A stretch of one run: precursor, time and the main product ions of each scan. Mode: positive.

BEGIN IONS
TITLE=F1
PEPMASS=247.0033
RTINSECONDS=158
104.9919 999
247.0041 32
END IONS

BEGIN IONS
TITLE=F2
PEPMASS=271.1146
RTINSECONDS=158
83.0684 33
123.0600 96
124.9741 85
137.0109 273
138.0274 40
139.0552 48
181.0520 72
183.0872 46
187.0374 44
188.9826 69
197.0299 999
211.1033 44
229.1344 30
235.1565 42
238.1928 48
239.0561 112
253.0945 253
254.1568 46
END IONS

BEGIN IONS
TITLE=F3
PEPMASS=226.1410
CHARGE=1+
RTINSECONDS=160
180.1743 24
194.1147 999
208.1693 36
226.1409 297
END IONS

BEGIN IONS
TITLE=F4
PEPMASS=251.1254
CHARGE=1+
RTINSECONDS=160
117.0395 29
123.0584 44
163.0734 75
175.1217 29
187.1591 28
189.1389 28
191.0509 85
193.0307 853
194.9720 565
205.0291 138
207.1435 26
209.0237 197
215.0973 119
219.0999 35
223.0151 67
232.1006 28
233.0645 999
234.0481 49
END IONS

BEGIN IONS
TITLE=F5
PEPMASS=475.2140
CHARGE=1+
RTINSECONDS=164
195.1195 61
327.1624 90
343.1954 64
387.2258 189
389.1506 88
393.0547 116
401.2837 110
415.1238 403
417.2740 62
429.2561 79
431.1779 95
433.0055 91
439.3126 144
443.2168 577
444.2111 98
456.4420 68
457.2381 999
458.2623 120
END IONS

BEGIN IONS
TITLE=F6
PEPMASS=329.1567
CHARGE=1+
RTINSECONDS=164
122.9836 103
136.9863 284
138.0592 59
165.0522 54
181.0487 276
183.0004 359
195.0814 51
197.0142 347
237.0918 53
239.0125 108
246.9999 462
255.0667 999
259.1476 39
269.0781 49
273.1672 41
287.1479 35
301.1761 41
311.1141 232
END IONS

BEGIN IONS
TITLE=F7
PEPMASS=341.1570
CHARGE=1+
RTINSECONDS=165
122.9887 132
136.9891 219
181.0459 306
182.9818 284
193.0128 591
197.0363 151
209.0194 844
211.0210 198
223.0176 208
235.0233 135
249.0581 164
253.0080 353
255.0135 124
267.0603 519
281.1788 251
283.0464 144
309.0906 319
323.1252 999
END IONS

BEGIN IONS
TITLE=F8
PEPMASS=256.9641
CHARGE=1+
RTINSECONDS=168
137.1015 102
139.0264 107
169.0084 123
181.9967 129
183.0193 194
193.0513 107
196.0789 284
197.0681 405
200.9868 95
212.9852 107
215.0014 330
221.1484 93
224.1020 154
225.0887 244
229.0923 121
238.1485 135
239.0661 999
240.0804 272
END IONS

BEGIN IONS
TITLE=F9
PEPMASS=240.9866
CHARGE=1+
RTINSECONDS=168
121.1523 44
153.1062 42
167.0792 82
169.1570 42
171.2025 55
181.0062 246
182.0505 57
183.1161 115
195.1371 163
197.1190 87
199.1250 90
205.0198 170
208.1224 70
209.1252 153
210.7855 64
213.1799 78
223.0922 999
224.1813 147
END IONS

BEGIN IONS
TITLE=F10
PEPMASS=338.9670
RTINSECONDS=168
180.9781 250
181.0833 26
193.0834 26
209.0781 70
251.1250 53
256.9641 999
274.9747 69
307.1511 31
338.9686 70
END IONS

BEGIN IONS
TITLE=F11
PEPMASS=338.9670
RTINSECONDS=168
137.0751 132
179.0787 124
181.0887 253
193.0873 244
207.0174 178
209.0848 552
221.0448 123
223.1057 93
251.0420 638
256.9954 234
265.1279 287
279.1433 576
281.0289 284
293.1080 130
303.1509 115
307.1284 372
320.1562 191
321.1317 999
END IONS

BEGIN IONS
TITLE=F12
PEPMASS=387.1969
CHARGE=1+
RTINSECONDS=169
123.0415 87
137.0573 34
138.0651 44
181.0834 142
183.0626 283
195.0285 29
195.0990 167
197.0783 83
217.0472 34
249.0750 28
255.1201 558
313.1617 45
325.1768 31
343.1878 30
351.1566 26
359.1526 31
369.1658 158
387.2019 999
END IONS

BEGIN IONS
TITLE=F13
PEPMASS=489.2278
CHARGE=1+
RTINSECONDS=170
255.0890 54
297.0815 64
345.0085 55
357.1556 76
401.2082 96
403.1962 58
406.9497 88
415.2909 92
429.1894 304
431.1828 60
443.2969 59
445.3025 73
447.1894 53
453.2371 179
457.2420 516
470.2658 150
471.2646 999
472.2612 120
END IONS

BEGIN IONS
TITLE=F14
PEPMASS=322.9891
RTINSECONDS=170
123.0412 40
179.0678 35
180.9780 999
191.0674 62
193.0833 135
209.0782 90
235.1303 53
240.9865 131
249.1091 35
256.9642 39
258.9967 39
263.1252 97
265.1039 73
265.1404 65
291.0823 39
291.1561 49
305.1739 37
322.9913 176
END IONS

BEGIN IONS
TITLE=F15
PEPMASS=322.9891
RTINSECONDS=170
175.0345 62
181.0286 122
191.0620 66
193.0131 231
207.0970 80
208.9948 107
221.1102 123
223.0312 94
235.0529 207
249.0173 99
262.2217 57
263.0760 500
265.1086 249
277.1237 137
287.1694 100
291.1434 303
304.1124 208
305.1072 999
END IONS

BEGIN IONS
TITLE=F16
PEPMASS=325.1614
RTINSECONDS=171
171.1555 135
181.0658 217
183.0514 216
193.0591 790
207.0645 190
209.1247 88
237.0827 430
247.1749 85
251.1223 264
265.0905 462
267.0855 250
279.1132 124
289.1847 85
290.1846 226
293.1119 170
297.0287 89
307.1227 999
308.1766 311
END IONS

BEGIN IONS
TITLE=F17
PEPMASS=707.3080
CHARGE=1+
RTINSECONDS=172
619.3834 59
623.4042 60
625.1427 71
639.3732 67
647.2282 647
648.4227 70
649.3370 80
663.3154 89
671.4066 158
674.4662 56
675.3862 999
676.3588 476
677.4353 96
688.4257 164
689.3747 910
690.3499 162
697.7231 58
698.4656 66
END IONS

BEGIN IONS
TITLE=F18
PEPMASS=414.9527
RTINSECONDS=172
209.0297 104
211.0691 61
255.0775 143
256.9758 120
267.1026 83
283.1931 91
327.1762 98
329.2909 64
341.1865 120
345.2065 59
347.2264 76
355.1603 111
371.2363 74
379.3199 122
383.1761 87
387.2950 55
396.2801 156
397.2385 999
END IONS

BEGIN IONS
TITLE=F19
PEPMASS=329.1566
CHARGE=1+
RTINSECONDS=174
122.9892 120
137.0175 349
165.0550 55
181.0235 224
182.9821 441
197.0500 240
237.0951 77
239.0816 119
255.0260 999
258.9952 119
269.0469 111
273.0695 77
283.1725 86
287.0965 140
293.2480 53
301.1906 80
311.1521 654
312.1017 82
END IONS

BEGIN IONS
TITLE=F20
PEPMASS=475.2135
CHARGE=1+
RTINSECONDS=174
269.1881 47
345.2233 59
373.1171 59
387.3034 165
397.2502 56
401.2507 93
407.1732 56
415.1935 478
416.1741 116
417.1928 73
429.2057 71
431.3107 76
433.1153 105
439.2420 165
443.1987 169
456.3456 122
457.2415 999
458.3068 115
END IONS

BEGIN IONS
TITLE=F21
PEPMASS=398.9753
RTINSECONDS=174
193.0688 195
251.1065 145
255.0805 307
256.9466 499
267.1735 211
311.1177 146
325.1483 178
339.1406 188
353.2114 111
357.1459 728
358.1440 866
363.2762 119
367.1824 127
371.1554 173
375.1035 143
376.0810 221
380.2332 199
381.1912 999
END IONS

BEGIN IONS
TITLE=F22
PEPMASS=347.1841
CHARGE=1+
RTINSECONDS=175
195.0647 51
203.0701 42
217.1219 183
235.1325 65
259.1325 237
261.1118 104
273.1116 122
277.1429 121
283.1686 55
287.1277 98
289.1411 63
291.1226 42
293.1534 45
301.1794 87
305.1376 113
311.1638 246
329.1740 579
347.1813 999
END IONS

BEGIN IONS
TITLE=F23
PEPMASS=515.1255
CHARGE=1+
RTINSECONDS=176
383.2650 69
390.9792 524
427.1858 61
441.2141 52
445.0500 999
446.0725 62
447.0627 302
455.1803 180
457.2792 50
471.3468 50
473.2856 49
479.2603 189
483.2336 75
485.2650 58
487.2086 42
496.3334 176
497.2471 925
498.2607 65
END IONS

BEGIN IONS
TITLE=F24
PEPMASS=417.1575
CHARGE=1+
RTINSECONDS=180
293.0076 79
329.3025 35
331.0800 157
339.0774 45
347.2267 34
348.1935 39
349.0910 378
355.1039 108
357.1407 504
358.1592 41
361.0975 209
371.2109 37
373.1785 151
375.0726 119
381.2243 200
398.3802 144
399.1821 999
400.1731 55
END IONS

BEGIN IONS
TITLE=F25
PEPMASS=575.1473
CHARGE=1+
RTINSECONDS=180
405.0383 35
455.0793 40
459.1112 77
461.2023 72
471.1240 157
497.2730 36
513.1911 439
514.3772 60
515.1785 540
516.1846 46
517.2396 34
529.3045 36
531.2239 76
539.2646 99
543.3363 50
556.4517 247
557.2455 999
558.2365 78
END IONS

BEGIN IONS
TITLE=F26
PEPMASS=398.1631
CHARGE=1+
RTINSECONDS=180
240.9858 29
245.0842 49
256.9640 999
263.0948 26
271.0638 26
274.9744 68
289.0740 150
307.0848 118
325.0953 22
328.1973 30
329.1445 30
330.1776 62
357.1365 283
366.2122 20
375.1469 192
379.2253 21
380.2292 32
393.1577 52
END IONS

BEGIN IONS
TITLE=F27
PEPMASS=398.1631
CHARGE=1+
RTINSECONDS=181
256.9273 135
327.1500 27
328.2968 59
329.2272 22
330.1618 90
338.2658 29
342.1923 23
352.3448 21
356.2780 30
357.1376 999
362.3103 30
363.2154 43
366.2985 58
370.3178 27
375.0736 301
379.2116 82
380.2116 265
381.2339 195
END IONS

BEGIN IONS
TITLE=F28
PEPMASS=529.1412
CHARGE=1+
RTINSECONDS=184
349.0979 50
404.9799 266
459.0589 537
460.2048 50
461.0949 182
469.1870 147
471.1835 53
475.2660 63
477.4199 36
483.2539 51
485.2718 45
493.2587 267
495.3461 44
497.2498 47
510.4052 170
511.2895 999
512.2726 78
529.1391 535
END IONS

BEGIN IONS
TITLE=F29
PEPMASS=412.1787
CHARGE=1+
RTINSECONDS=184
245.0844 142
247.0273 37
263.0949 101
274.1070 106
285.0796 46
303.0896 644
321.1004 492
327.1953 40
339.1108 103
341.2112 49
343.1591 109
344.1928 80
353.1405 72
371.1519 999
389.1628 757
393.2405 74
394.2451 61
407.1737 166
END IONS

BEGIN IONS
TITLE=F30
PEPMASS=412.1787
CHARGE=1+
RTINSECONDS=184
341.2338 23
344.2471 24
371.1332 999
389.0877 283
393.2001 77
394.2105 123
395.1952 61
END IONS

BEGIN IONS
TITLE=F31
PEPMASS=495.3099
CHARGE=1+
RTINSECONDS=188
107.0851 92
133.1009 208
135.1166 337
323.2363 113
341.1754 112
343.1901 141
351.2276 94
375.2310 126
391.2264 108
393.2412 356
409.2361 93
411.2520 235
421.2362 97
435.2529 98
449.3047 131
459.2896 329
477.3003 999
495.3140 845
END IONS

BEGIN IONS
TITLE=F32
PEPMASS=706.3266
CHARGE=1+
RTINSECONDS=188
133.0854 29
155.0697 24
173.0804 999
197.1511 39
277.0333 25
312.1545 23
688.3726 47
END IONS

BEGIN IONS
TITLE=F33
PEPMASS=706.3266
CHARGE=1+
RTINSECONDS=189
173.0197 999
258.9942 394
344.9717 513
431.0974 242
517.3278 76
603.4470 54
638.4676 61
646.3406 95
647.3492 51
648.4972 42
662.4248 73
670.4206 109
671.4214 94
674.4662 74
676.3964 49
687.5013 246
688.4346 738
689.4107 392
END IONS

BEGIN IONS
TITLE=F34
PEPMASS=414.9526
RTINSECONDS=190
256.9698 37
291.1310 23
327.1916 41
329.1803 31
345.1748 58
346.1662 22
347.1234 94
355.1430 52
357.1686 30
359.1951 28
369.1883 45
373.1629 35
379.2885 101
383.1796 28
387.1883 27
396.2197 131
397.1918 999
398.1397 33
END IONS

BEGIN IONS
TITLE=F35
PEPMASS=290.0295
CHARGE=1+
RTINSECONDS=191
165.0606 73
186.9615 57
228.0670 57
229.1353 84
232.0583 53
232.9776 69
243.1269 79
244.1195 84
245.1728 98
247.1202 74
255.2119 139
257.1464 56
257.9830 92
261.0886 57
262.1672 71
271.1060 406
272.0918 999
273.1334 622
END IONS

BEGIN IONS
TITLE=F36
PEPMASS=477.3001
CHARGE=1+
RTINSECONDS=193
343.2134 31
357.2131 46
367.2296 136
375.2206 66
391.3071 42
393.2442 193
395.2374 59
407.2103 48
417.2039 73
419.2352 47
421.1974 97
431.2931 60
433.3100 34
435.2467 95
441.2563 102
449.3040 118
459.2169 999
460.2200 46
END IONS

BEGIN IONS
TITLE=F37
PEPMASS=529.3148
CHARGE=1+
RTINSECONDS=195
331.2449 41
333.1819 39
349.1393 75
351.2044 46
419.2464 38
437.2878 103
455.2261 65
459.3414 66
461.3330 48
469.2875 116
475.2537 58
477.3538 171
483.2614 39
493.2980 305
495.3380 259
510.5179 59
511.3163 999
512.2995 71
END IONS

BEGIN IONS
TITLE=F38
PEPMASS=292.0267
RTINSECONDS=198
170.1187 180
177.1039 51
180.1411 53
215.2381 58
231.1078 46
232.1972 51
233.1831 49
234.2149 47
235.1279 50
239.1317 82
247.1952 54
256.2543 86
257.1381 417
263.2469 74
264.2412 45
273.1991 447
274.1385 714
275.1717 999
END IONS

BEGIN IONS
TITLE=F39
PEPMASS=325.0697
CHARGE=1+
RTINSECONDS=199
123.0975 34
137.1381 39
213.1596 39
223.1413 32
237.0898 42
239.1136 49
251.0658 53
265.1737 118
267.1172 160
269.1742 89
279.1966 72
283.0654 66
289.1141 127
293.1666 67
297.1348 76
306.2328 210
307.1197 999
308.1116 97
END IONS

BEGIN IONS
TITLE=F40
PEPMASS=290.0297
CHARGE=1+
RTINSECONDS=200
189.1186 107
192.0895 88
215.1911 103
220.2112 92
227.2047 192
228.2900 77
230.1248 115
234.1725 77
243.1719 119
244.1216 126
247.2701 86
253.1291 81
254.2828 97
255.1839 402
271.2272 455
272.1572 999
273.2481 915
275.2971 82
END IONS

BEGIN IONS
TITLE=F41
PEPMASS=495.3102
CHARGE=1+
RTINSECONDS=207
133.1011 123
135.1166 181
323.2363 105
341.2463 103
343.1903 124
365.2445 93
369.2400 106
375.2318 104
391.2265 171
393.2416 363
407.2565 124
409.2353 117
411.2522 300
421.2362 96
449.3050 92
459.2895 274
477.2999 999
495.3129 984
END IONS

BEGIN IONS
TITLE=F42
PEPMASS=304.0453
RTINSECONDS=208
183.1741 267
284.0391 25
286.0604 14
304.0457 999
END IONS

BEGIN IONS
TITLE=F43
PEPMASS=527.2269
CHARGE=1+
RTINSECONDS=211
153.0318 79
160.9995 41
171.0419 75
313.1479 96
331.1428 156
349.1227 403
439.3234 22
459.2266 28
467.2339 56
469.3425 27
481.3211 39
491.3105 112
492.2946 25
495.3094 25
499.2740 23
508.4896 108
509.2854 999
510.2818 78
END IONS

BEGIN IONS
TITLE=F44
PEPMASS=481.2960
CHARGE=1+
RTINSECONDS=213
393.2400 48
395.2526 26
397.2432 25
411.3044 51
413.2307 27
421.2696 32
423.2744 30
425.2450 23
427.2613 31
435.2590 35
437.4115 21
445.2919 179
453.2793 29
462.4634 112
463.2946 999
464.2680 37
END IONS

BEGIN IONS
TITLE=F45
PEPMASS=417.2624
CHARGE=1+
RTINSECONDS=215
149.1322 41
256.9643 98
258.9596 51
273.1476 84
275.1277 110
311.1997 58
313.1798 140
325.1790 87
329.2105 110
331.1896 129
339.1948 66
343.1902 213
349.1989 61
363.2316 110
371.2565 67
381.2416 999
399.2523 668
417.2649 533
END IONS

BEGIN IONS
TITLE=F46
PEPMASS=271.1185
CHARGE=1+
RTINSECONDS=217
183.1670 33
187.1625 37
197.0559 42
203.0777 36
211.0321 186
213.1023 62
215.0475 73
217.1793 44
225.1148 176
227.1267 57
229.0625 186
235.1222 103
239.1317 47
241.1179 37
243.1520 325
252.1442 86
253.0575 999
254.0464 139
END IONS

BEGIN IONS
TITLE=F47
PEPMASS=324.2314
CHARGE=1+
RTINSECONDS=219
218.1587 35
221.1310 65
222.1381 195
236.1736 37
239.1383 39
265.2175 50
266.1721 47
278.2190 54
279.1426 47
282.1060 52
288.1254 91
289.2145 52
292.2140 69
296.1989 49
305.3045 131
306.1853 999
307.1534 533
310.2534 56
END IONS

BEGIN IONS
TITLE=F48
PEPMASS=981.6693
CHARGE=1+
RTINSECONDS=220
369.2655 28
440.3278 26
482.3289 86
511.2690 27
553.3676 69
595.4393 167
613.4763 49
624.4075 105
666.5217 171
684.4952 27
692.6263 27
709.5460 36
737.5109 786
738.5230 37
755.5098 63
850.5897 999
851.5886 58
963.6575 128
END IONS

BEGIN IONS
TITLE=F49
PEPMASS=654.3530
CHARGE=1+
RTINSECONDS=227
312.1202 999
313.1180 104
326.1639 54
507.3089 52
513.2908 69
541.4039 72
570.2499 50
586.4009 57
594.2488 71
610.3511 67
618.3902 94
619.3639 74
622.3914 67
626.4283 86
636.3928 936
637.3741 324
638.5165 52
645.4388 51
END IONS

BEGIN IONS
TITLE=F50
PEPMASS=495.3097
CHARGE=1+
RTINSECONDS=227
107.0852 83
109.1010 116
133.1009 163
135.1167 264
323.2361 73
325.1791 108
341.1750 143
343.1903 141
375.2318 114
391.2263 81
393.2419 338
409.2367 104
411.2524 243
421.2363 93
449.3053 88
459.2899 302
477.3003 795
495.3129 999
END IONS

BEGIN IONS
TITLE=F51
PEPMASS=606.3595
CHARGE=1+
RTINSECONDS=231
295.1807 140
394.2128 185
408.2459 130
422.2576 62
479.3112 75
493.3088 490
506.7156 59
507.3562 999
521.3198 149
530.4128 194
535.3282 260
547.2761 111
561.4377 217
571.4563 109
578.3911 791
588.3744 505
589.3515 165
606.3635 236
END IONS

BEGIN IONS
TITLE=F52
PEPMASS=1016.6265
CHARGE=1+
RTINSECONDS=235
592.3688 67
625.3857 21
643.3726 210
651.4484 22
661.4125 999
679.5417 23
851.5411 48
980.5506 27
998.6424 376
999.6156 35
END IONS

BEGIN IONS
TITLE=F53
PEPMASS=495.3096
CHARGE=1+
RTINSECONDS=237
109.1009 90
133.1009 194
135.1167 228
323.2364 91
325.1793 100
337.1796 86
341.1747 120
343.1898 139
351.2289 92
375.2316 103
393.2416 379
409.2365 130
411.2527 299
421.2359 120
449.3052 108
459.2893 358
477.3003 875
495.3124 999
END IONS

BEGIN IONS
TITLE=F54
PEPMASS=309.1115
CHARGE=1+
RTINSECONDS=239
195.1515 39
207.0429 26
209.1642 21
213.1615 21
221.1050 37
223.1697 25
225.0916 26
239.0943 64
249.1811 25
251.1837 56
263.2163 51
267.1458 55
273.1736 99
277.1830 44
281.2850 40
290.2072 122
291.1773 999
292.1337 121
END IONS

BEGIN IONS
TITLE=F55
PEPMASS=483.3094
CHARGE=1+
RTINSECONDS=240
133.1010 209
135.1166 513
225.0755 225
243.1738 170
275.1273 142
329.1741 167
339.1952 140
341.1740 130
379.2262 138
391.2263 172
395.2577 346
397.2369 214
409.2365 185
415.2478 167
429.2786 147
447.2894 603
465.2998 999
483.3125 962
END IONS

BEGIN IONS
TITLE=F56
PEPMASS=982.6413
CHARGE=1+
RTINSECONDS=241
558.4379 35
609.4742 224
627.4710 999
628.2657 23
641.5555 21
851.6798 39
964.6628 160
END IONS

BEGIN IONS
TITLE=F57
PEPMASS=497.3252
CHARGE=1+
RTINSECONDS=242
133.1009 295
135.1166 571
147.0801 195
239.0910 387
243.1738 238
289.1428 226
327.1952 178
339.1945 204
343.1898 206
345.2058 169
395.2572 429
405.2417 195
411.2515 273
423.2514 238
429.2623 234
461.3049 638
479.3154 999
497.3301 703
END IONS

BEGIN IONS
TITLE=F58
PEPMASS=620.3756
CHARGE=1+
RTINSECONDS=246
295.0998 95
309.1492 84
390.2045 48
394.2083 58
408.2538 284
422.2191 63
436.2237 51
479.3260 52
493.4345 50
507.3273 999
521.2894 790
535.2732 283
544.3745 225
549.3381 195
575.3835 190
592.4178 888
602.3431 344
603.2196 53
END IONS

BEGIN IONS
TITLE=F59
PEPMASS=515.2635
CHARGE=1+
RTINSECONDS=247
147.0064 50
153.0436 78
163.0319 38
171.0479 42
299.1622 44
315.1539 26
317.1507 49
333.1593 119
335.1658 350
351.1984 205
447.3456 37
461.3501 24
463.3438 40
469.2408 23
479.3176 298
481.3176 34
497.2437 999
498.1420 45
END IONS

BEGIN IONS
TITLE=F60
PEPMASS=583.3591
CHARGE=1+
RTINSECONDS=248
286.1879 50
298.1615 41
385.2067 192
397.2390 158
439.2833 42
456.2836 50
466.3732 39
484.3037 999
512.4060 60
515.4103 68
523.3107 29
538.3865 203
539.4175 242
547.3399 67
555.3590 812
564.4001 65
565.3652 643
566.3248 60
END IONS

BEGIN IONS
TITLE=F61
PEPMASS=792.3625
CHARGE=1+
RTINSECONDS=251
154.9616 88
240.9720 228
259.0256 84
326.9646 280
345.1203 256
413.0573 197
431.1612 389
499.3458 166
517.2244 597
585.2593 109
603.2349 246
671.2106 103
689.2783 180
756.5172 68
757.4766 62
773.7953 57
774.5052 399
775.3875 999
END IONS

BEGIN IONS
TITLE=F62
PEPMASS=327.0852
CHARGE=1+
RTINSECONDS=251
227.0585 73
239.0579 52
241.0434 49
243.1728 48
251.0762 52
253.2192 45
257.0346 85
267.1777 101
271.0846 141
280.2839 49
281.2380 47
285.0721 122
291.1104 84
299.1507 98
308.1198 268
309.1538 999
310.1514 189
313.0140 146
END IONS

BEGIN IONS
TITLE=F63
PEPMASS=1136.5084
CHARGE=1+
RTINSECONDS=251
240.9463 532
326.9995 999
345.1061 517
412.4386 225
413.1054 563
431.0955 894
499.0421 927
517.1714 803
585.1468 912
603.1997 910
671.2576 682
689.2795 790
757.3998 308
775.4614 353
843.3495 400
861.3780 261
1118.6737 932
1119.6310 407
END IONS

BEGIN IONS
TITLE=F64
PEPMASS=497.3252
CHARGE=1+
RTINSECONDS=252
133.1008 247
135.1166 533
147.0802 182
239.0911 417
243.1739 219
289.1430 189
327.1945 171
339.1945 210
343.1893 179
377.2454 191
395.2571 443
405.2420 239
411.2524 304
423.2522 213
429.2632 205
461.3044 581
479.3152 999
497.3284 828
END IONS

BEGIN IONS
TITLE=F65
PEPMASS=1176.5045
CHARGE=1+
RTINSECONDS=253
661.5091 52
662.5293 72
696.5508 67
718.6205 84
771.4636 45
1044.6622 45
1050.5842 55
1076.6793 66
1088.6469 45
1098.8690 55
1118.7031 80
1122.2180 44
1132.6097 111
1140.6635 251
1141.6393 58
1144.6438 117
1158.7390 999
1159.6967 113
END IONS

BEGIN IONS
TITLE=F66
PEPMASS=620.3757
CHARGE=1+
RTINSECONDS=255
295.1332 107
309.2263 46
390.3029 52
394.2427 80
408.3099 266
422.3302 48
425.3596 60
436.2648 81
479.3568 54
507.3359 999
521.3202 766
535.3463 299
544.4110 118
549.3156 189
575.4332 197
592.3901 908
602.4258 438
603.4099 70
END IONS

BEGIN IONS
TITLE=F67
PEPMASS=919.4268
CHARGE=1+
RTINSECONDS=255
789.5533 35
806.4791 30
817.4256 40
843.5367 47
849.2768 35
851.4336 46
857.5439 58
859.3963 108
861.5229 48
865.1870 45
875.4078 91
883.4464 208
884.7184 44
887.5108 110
891.2186 29
900.5999 96
901.4866 999
902.5750 134
END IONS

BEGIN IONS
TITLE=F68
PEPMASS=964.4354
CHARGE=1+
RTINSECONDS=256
155.0699 999
173.0804 42
241.1065 100
259.1173 45
345.1526 20
END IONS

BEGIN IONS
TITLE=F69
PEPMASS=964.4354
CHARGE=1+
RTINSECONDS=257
240.9998 581
259.0117 183
326.9930 863
345.0915 624
413.0353 650
431.1147 884
499.0115 721
517.1847 999
585.1567 532
603.2672 812
670.5856 145
671.2621 423
689.2585 762
757.3954 216
775.2723 185
946.0611 247
946.8234 445
947.5044 487
END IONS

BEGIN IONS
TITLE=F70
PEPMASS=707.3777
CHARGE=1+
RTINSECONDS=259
555.2496 67
567.3068 283
581.3453 76
605.3947 77
619.3974 54
621.2535 84
623.2813 146
637.4183 41
639.3499 433
649.5125 50
651.3423 214
663.5406 54
671.4834 129
675.3902 44
679.4459 45
688.6863 171
689.4440 999
690.4099 76
END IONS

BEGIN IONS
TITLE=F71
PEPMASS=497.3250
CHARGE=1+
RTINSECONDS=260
133.1008 218
135.1166 559
145.0645 219
147.0802 278
239.0910 325
243.1736 214
289.1429 233
339.1948 207
343.1894 197
377.2448 179
395.2570 471
405.2419 212
411.2524 264
423.2525 235
429.2625 221
461.3047 634
479.3151 999
497.3297 714
END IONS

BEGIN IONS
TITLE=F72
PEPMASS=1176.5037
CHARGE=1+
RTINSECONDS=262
374.1070 73
666.6106 82
798.0211 77
864.9366 74
1028.8455 88
1047.9277 63
1059.7880 53
1063.7118 102
1064.6710 54
1074.7190 59
1091.9918 101
1092.6071 116
1107.7343 60
1118.5138 171
1140.4149 176
1144.7483 141
1152.8484 67
1158.7452 999
END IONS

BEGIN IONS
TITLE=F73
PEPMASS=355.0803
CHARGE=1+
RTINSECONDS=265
151.1180 49
165.0173 48
217.0502 170
269.1630 38
274.3061 212
275.2895 55
285.1318 44
295.1938 97
299.0325 999
309.1837 76
310.1268 62
313.2232 79
319.1810 108
323.1396 59
327.1571 84
336.1827 257
337.1841 859
338.2927 84
END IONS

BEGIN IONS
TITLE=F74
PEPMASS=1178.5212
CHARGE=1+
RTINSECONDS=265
499.2455 60
599.2654 90
599.8718 45
662.9069 59
664.6665 46
827.6150 43
910.7012 84
1045.8640 44
1065.8281 42
1068.0507 45
1076.7699 71
1086.7307 51
1106.7600 65
1116.7855 69
1142.8007 206
1146.5775 99
1160.6654 999
1162.0382 95
END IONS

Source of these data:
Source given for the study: soil microbial community
Acquired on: LTQ Orbitrap Velos Pro
Method: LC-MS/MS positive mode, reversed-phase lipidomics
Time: 90 min after wet-up
Material: arid grassland soil
Treatment: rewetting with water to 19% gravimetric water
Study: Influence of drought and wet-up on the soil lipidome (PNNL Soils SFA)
